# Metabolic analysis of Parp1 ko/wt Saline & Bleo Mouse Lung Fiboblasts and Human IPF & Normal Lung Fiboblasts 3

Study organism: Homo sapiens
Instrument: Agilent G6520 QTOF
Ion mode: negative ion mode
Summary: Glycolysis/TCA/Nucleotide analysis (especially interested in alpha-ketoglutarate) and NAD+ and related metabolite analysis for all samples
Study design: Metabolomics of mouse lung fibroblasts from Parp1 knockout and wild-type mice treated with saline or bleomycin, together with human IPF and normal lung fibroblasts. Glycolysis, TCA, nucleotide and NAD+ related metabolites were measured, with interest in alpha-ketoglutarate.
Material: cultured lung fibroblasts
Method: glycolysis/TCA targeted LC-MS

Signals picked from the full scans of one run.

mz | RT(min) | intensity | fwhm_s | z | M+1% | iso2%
242.175 | 29.52 | 7.5e2 | 9 | - | - | -
303.233 | 29.52 | 4.9e2 | 17 | - | - | -
173.957 | 29.53 | 8.5e2 | 76 | - | - | -
279.164 | 29.53 | 7.7e2 | 11 | - | - | -
608.100 | 29.53 | 5.4e2 | 43 | - | - | -
292.888 | 29.53 | 5.3e2 | 22 | - | - | -
176.895 | 29.55 | 9.4e2 | 111 | - | - | -
276.048 | 29.55 | 6.6e2 | 41 | - | - | -
158.083 | 29.55 | 5.2e2 | 5 | - | - | -
199.171 | 29.58 | 6.5e2 | 9 | - | - | -
195.809 | 29.58 | 5.9e2 | 14 | - | - | -
984.982 | 29.58 | 4.9e2 | 18 | - | - | -
242.219 | 29.60 | 8.2e2 | 33 | - | - | -
187.100 | 29.60 | 6.7e2 | 16 | - | - | -
152.934 | 29.60 | 6.3e2 | 18 | - | - | -
277.049 | 29.60 | 6.0e2 | 7 | - | - | -
191.019 | 29.60 | 5.1e2 | 12 | - | - | -
209.068 | 29.62 | 8.4e2 | 30 | - | - | -
250.979 | 29.62 | 7.3e2 | 93 | - | - | -
271.156 | 29.62 | 7.2e2 | 50 | - | - | -
223.020 | 29.62 | 7.0e2 | 58 | - | - | -
196.902 | 29.62 | 6.7e2 | 19 | - | - | -
92.928 | 29.62 | 5.4e2 | 32 | - | - | -
286.101 | 29.62 | 5.1e2 | 6 | - | - | -
250.037 | 29.63 | 6.6e2 | 9 | - | - | -
249.975 | 29.63 | 6.5e2 | 14 | - | - | -
211.064 | 29.63 | 5.7e2 | 11 | - | - | -
723.490 | 29.63 | 5.3e2 | 22 | - | - | -
269.247 | 29.65 | 6.9e2 | 15 | - | - | -
134.999 | 29.65 | 5.9e2 | 15 | - | - | -
330.919 | 29.67 | 6.7e2 | 12 | - | - | -
709.940 | 29.67 | 6.0e2 | 65 | - | - | -
142.021 | 29.67 | 5.6e2 | 30 | - | - | -
487.289 | 29.67 | 5.5e2 | 33 | - | - | -
176.893 | 29.68 | 8.0e2 | 7 | - | - | -
269.242 | 29.68 | 6.8e2 | 7 | - | - | -
1036.059 | 29.68 | 5.2e2 | 12 | - | - | -
299.003 | 29.70 | 1.1e3 | 21 | - | - | -
258.921 | 29.70 | 9.2e2 | 21 | - | - | -
608.103 | 29.70 | 5.2e2 | 5 | 2 | 114 | -
417.072 | 29.72 | 9.3e2 | 41 | - | - | -
312.170 | 29.72 | 7.0e2 | 48 | - | - | -
423.090 | 29.73 | 7.8e2 | 25 | - | - | -
347.012 | 29.73 | 5.8e2 | 10 | - | - | -
279.161 | 29.73 | 5.3e2 | 9 | - | - | -
828.989 | 29.75 | 6.8e2 | 86 | - | - | -
305.246 | 29.75 | 6.6e2 | 72 | - | - | -
608.596 | 29.75 | 6.1e2 | 9 | - | - | -
351.222 | 29.75 | 5.4e2 | 41 | - | - | -
177.039 | 29.77 | 9.5e2 | 37 | - | - | -
329.092 | 29.77 | 4.9e2 | 19 | - | - | -
192.957 | 29.78 | 8.9e2 | 41 | - | - | -
724.484 | 29.78 | 8.4e2 | 16 | - | - | -
174.987 | 29.78 | 8.1e2 | 13 | - | - | -
305.019 | 29.78 | 6.6e2 | 6 | - | - | -
858.980 | 29.78 | 5.7e2 | 29 | - | - | -
725.502 | 29.80 | 5.3e2 | 19 | - | - | -
150.934 | 29.82 | 8.5e2 | 33 | - | - | -
999.014 | 29.82 | 7.4e2 | 70 | - | - | -
1010.023 | 29.83 | 5.1e2 | 28 | - | - | -
176.988 | 29.85 | 8.1e2 | 27 | - | - | -
325.183 | 29.85 | 6.9e2 | 28 | - | - | -
279.164 | 29.85 | 5.2e2 | 5 | - | - | -
195.030 | 29.86 | 8.9e2 | 36 | - | - | -
250.040 | 29.86 | 7.5e2 | 36 | - | - | -
191.017 | 29.86 | 6.1e2 | 20 | - | - | -
242.176 | 29.86 | 6.0e2 | 18 | - | - | -
271.224 | 29.86 | 5.3e2 | 16 | - | - | -
192.068 | 29.86 | 4.8e2 | 27 | - | - | -
325.021 | 29.88 | 8.2e2 | 6 | - | - | -
345.086 | 29.93 | 1.1e3 | 41 | - | - | -
727.541 | 29.93 | 5.0e2 | 10 | - | - | -
211.064 | 29.95 | 4.9e2 | 8 | - | - | -
211.063 | 29.96 | 7.6e2 | 42 | - | - | -
92.927 | 29.96 | 7.6e2 | 26 | - | - | -
196.905 | 29.96 | 7.5e2 | 17 | - | - | -
250.978 | 29.98 | 5.8e2 | 4 | - | - | -
270.939 | 29.98 | 5.5e2 | 12 | - | - | -
115.038 | 29.98 | 5.1e2 | 17 | - | - | -
276.048 | 30.00 | 7.7e2 | 31 | - | - | -
242.177 | 30.00 | 5.2e2 | 7 | - | - | -
262.061 | 30.01 | 8.4e2 | 47 | - | - | -
269.247 | 30.01 | 7.8e2 | 16 | - | - | -
608.606 | 30.01 | 6.0e2 | 18 | - | - | -
960.985 | 30.01 | 5.8e2 | 17 | - | - | -
985.001 | 30.01 | 5.4e2 | 29 | - | - | -
197.808 | 30.01 | 5.3e2 | 16 | - | - | -
978.976 | 30.03 | 9.6e2 | 88 | - | - | -
940.995 | 30.03 | 7.5e2 | 9 | - | - | -
286.103 | 30.03 | 6.6e2 | 35 | - | - | -
968.995 | 30.03 | 5.5e2 | 39 | - | - | -
999.005 | 30.03 | 5.4e2 | 9 | - | - | -
187.097 | 30.03 | 4.9e2 | 19 | - | - | -
150.937 | 30.05 | 8.4e2 | 5 | - | - | -
209.935 | 30.05 | 7.5e2 | 18 | - | - | -
339.034 | 30.05 | 5.2e2 | 6 | - | - | -
305.018 | 30.06 | 9.4e2 | 19 | - | - | -
435.082 | 30.06 | 8.1e2 | 161 | - | - | -
242.220 | 30.06 | 6.6e2 | 8 | - | - | -
325.180 | 30.06 | 5.3e2 | 17 | - | - | -
599.107 | 30.06 | 4.9e2 | 7 | - | - | -
176.991 | 30.08 | 9.0e2 | 22 | - | - | -
279.165 | 30.08 | 5.9e2 | 8 | - | - | -
325.015 | 30.10 | 9.9e2 | 26 | - | - | -
258.920 | 30.10 | 7.9e2 | 25 | - | - | -
352.854 | 30.10 | 5.5e2 | 8 | - | - | -
449.098 | 30.10 | 4.8e2 | 14 | - | - | -
176.896 | 30.11 | 6.3e2 | 6 | - | - | -
726.518 | 30.11 | 5.1e2 | 8 | - | - | -
429.008 | 30.11 | 5.0e2 | 12 | - | - | -
286.913 | 30.13 | 8.4e2 | 11 | - | - | -
725.514 | 30.13 | 6.2e2 | 15 | - | - | -
192.957 | 30.13 | 6.2e2 | 38 | - | - | -
603.951 | 30.13 | 6.1e2 | 10 | - | - | -
711.470 | 30.13 | 5.0e2 | 16 | - | - | -
157.082 | 30.13 | 4.9e2 | 6 | - | - | -
1036.054 | 30.13 | 4.9e2 | 6 | - | - | -
1080.006 | 30.13 | 4.8e2 | 16 | - | - | -
357.925 | 30.15 | 6.5e2 | 10 | - | - | -
225.077 | 30.15 | 5.8e2 | 10 | - | - | -
192.910 | 30.15 | 5.6e2 | 15 | - | - | -
724.490 | 30.15 | 5.2e2 | 24 | - | - | -
599.094 | 30.18 | 5.0e2 | 5 | - | - | -
1006.979 | 30.18 | 5.0e2 | 42 | - | - | -
129.089 | 30.20 | 9.4e2 | 18 | - | - | -
417.075 | 30.20 | 7.7e2 | 20 | - | - | -
316.058 | 30.20 | 7.1e2 | 14 | - | - | -
388.126 | 30.20 | 5.5e2 | 9 | - | - | -
312.904 | 30.20 | 5.1e2 | 8 | - | - | -
176.892 | 30.21 | 7.8e2 | 6 | - | - | -
269.242 | 30.21 | 6.3e2 | 16 | - | - | -
757.979 | 30.21 | 6.3e2 | 46 | - | - | -
288.909 | 30.21 | 5.5e2 | 10 | - | - | -
692.972 | 30.21 | 5.3e2 | 12 | - | - | -
724.981 | 30.23 | 6.0e2 | 16 | - | - | -
199.172 | 30.23 | 5.7e2 | 9 | - | - | -
250.983 | 30.23 | 4.8e2 | 14 | - | - | -
423.090 | 30.25 | 7.9e2 | 11 | - | - | -
270.942 | 30.25 | 7.2e2 | 14 | - | - | -
329.093 | 30.25 | 5.9e2 | 30 | - | - | -
723.977 | 30.25 | 5.6e2 | 13 | - | - | -
599.600 | 30.26 | 5.3e2 | 10 | - | - | -
199.169 | 30.28 | 9.9e2 | 42 | - | - | -
196.903 | 30.28 | 9.3e2 | 45 | - | - | -
183.004 | 30.28 | 6.7e2 | 59 | - | - | -
187.097 | 30.28 | 5.1e2 | 21 | - | - | -
277.046 | 30.28 | 5.1e2 | 29 | - | - | -
255.819 | 30.28 | 5.1e2 | 8 | - | - | -
272.884 | 30.30 | 8.8e2 | 21 | - | - | -
325.185 | 30.30 | 5.9e2 | 16 | - | - | -
279.161 | 30.30 | 5.5e2 | 9 | - | - | -
297.149 | 30.31 | 1.0e3 | 12 | - | - | -
271.155 | 30.31 | 8.7e2 | 24 | - | - | -
963.000 | 30.31 | 5.1e2 | 10 | - | - | -
121.036 | 30.33 | 9.9e2 | 10 | - | - | -
450.102 | 30.33 | 4.9e2 | 16 | - | - | -
176.892 | 30.35 | 8.9e2 | 8 | - | - | -
388.130 | 30.35 | 8.6e2 | 3 | - | - | -
316.063 | 30.35 | 7.7e2 | 44 | - | - | -
197.809 | 30.36 | 6.9e2 | 16 | - | - | -
330.918 | 30.36 | 6.6e2 | 14 | - | - | -
242.218 | 30.38 | 6.3e2 | 7 | - | - | -
192.910 | 30.38 | 5.3e2 | 7 | - | - | -
174.990 | 30.41 | 8.8e2 | 21 | - | - | -
195.034 | 30.41 | 8.4e2 | 5 | - | - | -
423.094 | 30.41 | 6.4e2 | 14 | - | - | -
177.038 | 30.43 | 9.6e2 | 14 | - | - | -
799.129 | 30.43 | 5.2e2 | 28 | - | - | -
257.819 | 30.43 | 4.8e2 | 18 | - | - | -
242.175 | 30.44 | 5.3e2 | 9 | - | - | -
329.088 | 30.46 | 5.2e2 | 11 | - | - | -
155.945 | 30.48 | 5.0e2 | 15 | - | - | -
725.989 | 30.49 | 5.1e2 | 13 | - | - | -
299.002 | 30.51 | 9.2e2 | 92 | - | - | -
297.152 | 30.51 | 8.6e2 | 27 | - | - | -
969.006 | 30.51 | 6.6e2 | 15 | - | - | -
303.230 | 30.51 | 5.6e2 | 20 | - | - | -
286.100 | 30.53 | 7.2e2 | 31 | - | - | -
305.014 | 30.53 | 6.5e2 | 10 | - | - | -
757.990 | 30.53 | 6.1e2 | 7 | - | - | -
417.070 | 30.54 | 1.0e3 | 26 | - | - | -
286.910 | 30.54 | 8.7e2 | 39 | - | - | -
276.046 | 30.54 | 6.7e2 | 19 | - | - | -
978.984 | 30.54 | 6.6e2 | 12 | - | - | -
725.511 | 30.54 | 6.1e2 | 13 | - | - | -
339.032 | 30.54 | 5.9e2 | 21 | - | - | -
858.976 | 30.54 | 5.4e2 | 29 | - | - | -
250.038 | 30.56 | 7.9e2 | 19 | - | - | -
195.811 | 30.56 | 5.6e2 | 14 | - | - | -
225.079 | 30.58 | 7.7e2 | 19 | - | - | -
724.486 | 30.58 | 5.5e2 | 18 | - | - | -
325.184 | 30.58 | 5.2e2 | 9 | - | - | -
258.921 | 30.59 | 9.4e2 | 11 | - | - | -
347.009 | 30.59 | 7.2e2 | 14 | - | - | -
724.596 | 30.59 | 5.5e2 | 10 | - | - | -
250.979 | 30.61 | 5.7e2 | 15 | - | - | -
265.147 | 30.63 | 8.9e2 | 27 | - | - | -
279.164 | 30.63 | 6.2e2 | 9 | - | - | -
279.228 | 30.63 | 6.0e2 | 31 | - | - | -
211.066 | 30.63 | 5.3e2 | 6 | - | - | -
